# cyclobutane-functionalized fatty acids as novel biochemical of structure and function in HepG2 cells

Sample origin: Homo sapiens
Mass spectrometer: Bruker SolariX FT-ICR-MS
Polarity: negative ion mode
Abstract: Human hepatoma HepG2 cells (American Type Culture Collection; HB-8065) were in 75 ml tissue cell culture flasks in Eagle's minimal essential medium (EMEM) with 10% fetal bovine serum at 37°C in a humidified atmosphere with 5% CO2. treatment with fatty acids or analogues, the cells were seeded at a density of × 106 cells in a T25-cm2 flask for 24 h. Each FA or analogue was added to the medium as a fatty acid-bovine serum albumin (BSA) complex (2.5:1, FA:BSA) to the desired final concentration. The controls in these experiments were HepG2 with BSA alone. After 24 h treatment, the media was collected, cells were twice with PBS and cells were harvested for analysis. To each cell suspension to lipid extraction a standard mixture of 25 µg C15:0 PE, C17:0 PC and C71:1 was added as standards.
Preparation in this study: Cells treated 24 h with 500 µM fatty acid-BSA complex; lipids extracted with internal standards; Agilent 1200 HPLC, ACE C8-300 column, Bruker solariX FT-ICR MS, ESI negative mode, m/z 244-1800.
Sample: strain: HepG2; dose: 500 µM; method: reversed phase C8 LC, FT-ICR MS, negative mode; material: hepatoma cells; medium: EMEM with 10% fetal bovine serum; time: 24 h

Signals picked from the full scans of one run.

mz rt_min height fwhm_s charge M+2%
718.557 28.08 1.9e5 23 - -
1530.077 28.08 1.4e5 5 - -
718.508 28.09 8.6e5 24 1 -
1438.018 28.09 4.3e5 16 1 53
1465.039 28.09 3.7e5 19 - -
745.525 28.09 2.1e5 14 - -
239.522 28.11 7.3e5 13 3 -
786.508 28.11 2.5e5 23 - -
718.523 28.13 1.2e7 23 1 12
815.544 28.13 4.9e5 35 - -
1450.019 28.14 2.6e5 20 1 -
1466.043 28.14 2.3e5 15 - -
359.277 28.14 1.7e5 24 - -
981.101 28.16 1.4e5 13 - -
777.529 28.17 9.5e5 95 - -
239.856 28.17 3.0e5 9 - -
1491.047 28.17 1.5e5 20 - -
864.463 28.18 7.0e5 10 1 -
782.552 28.21 1.6e5 27 - -
828.511 28.24 1.7e5 21 - -
827.084 28.27 2.0e5 20 - -
796.568 28.27 1.6e5 26 - -
904.699 28.32 1.5e5 13 - -
887.673 28.50 1.8e5 13 - -
887.710 28.56 5.9e6 14 1 22
295.924 28.56 3.4e5 14 3 -
892.493 28.65 2.1e5 5 - -
873.695 28.66 1.9e5 10 1 -
747.549 28.69 4.0e5 24 1 -
768.537 28.71 2.0e5 11 - -
814.540 28.74 2.6e5 20 - -
875.711 28.74 2.4e5 9 - -
977.751 28.75 2.0e5 19 1 -
995.762 28.75 2.0e5 10 - -
857.588 28.75 1.7e5 25 - -
776.526 28.77 8.0e5 25 1 16
996.765 28.78 2.1e5 8 - -
854.569 28.78 1.6e5 19 - -
1027.764 28.80 4.7e5 11 1 -
742.522 28.81 1.5e5 29 - -
830.570 28.83 3.8e5 24 - -
802.540 28.83 3.8e5 23 - -
750.512 28.83 1.5e5 20 - -
856.585 28.87 2.8e5 35 - -
1023.790 28.89 1.5e5 26 - -
925.724 28.95 2.2e5 10 1 -
899.709 28.96 2.0e5 13 1 -
920.523 28.98 2.3e5 7 - -
1003.766 28.98 1.6e5 28 1 -
901.725 28.99 5.0e5 10 1 -
988.717 28.99 1.5e5 12 - -
985.697 29.01 1.4e5 12 - -
904.745 29.04 2.1e5 10 - -
875.710 29.04 1.8e5 8 - -
987.713 29.08 3.1e5 13 - -
877.726 29.08 1.6e5 11 - -
961.698 29.10 2.4e5 9 - -
794.521 29.11 1.7e5 40 - -
963.715 29.13 2.2e5 8 1 -
794.551 29.16 5.3e6 41 1 14
951.738 29.16 3.4e5 11 - -
264.867 29.16 3.0e5 39 3 -
952.741 29.20 2.5e5 10 - -
794.581 29.20 1.7e5 22 - -
953.753 29.23 1.1e6 11 1 -
928.742 29.23 3.6e5 13 - -
927.739 29.28 5.5e5 13 - -
929.754 29.31 8.8e5 11 1 30
1014.729 29.31 2.7e5 10 - -
1013.726 29.31 2.5e5 13 - -
948.552 29.34 1.6e5 11 - -
1015.742 29.35 6.3e5 8 1 30
989.727 29.38 6.8e5 10 1 39
814.540 29.38 1.5e5 4 - -
979.767 29.44 9.5e5 11 1 -
1005.781 29.45 2.2e5 10 - -
981.783 29.50 2.5e6 13 1 27
327.287 29.50 1.6e5 13 3 -
955.768 29.53 1.9e6 13 1 26
1041.755 29.59 1.2e6 11 1 42
955.741 29.59 1.7e5 8 - -
335.959 29.66 2.6e5 4 - -
1007.796 29.74 6.8e6 13 1 29
335.959 29.74 4.0e5 11 3 -
1007.845 29.77 2.4e5 8 - -
1011.811 29.78 1.5e5 8 - -
1024.786 29.81 1.8e5 39 1 -
983.798 29.86 5.3e5 9 1 28
1021.811 29.87 1.9e5 15 1 -
1004.612 29.95 1.5e5 7 - -
956.771 30.10 1.7e5 25 - -
797.571 30.11 1.8e5 40 - -
815.543 30.17 1.6e5 24 - -
796.569 30.19 2.7e5 31 - -
887.709 30.26 1.4e5 53 - -
772.558 30.31 2.8e5 34 - -
770.552 30.35 1.6e6 55 - -
671.068 30.35 1.5e5 44 - -
1024.785 30.42 1.5e5 7 1 -
747.549 30.44 3.0e5 117 - -
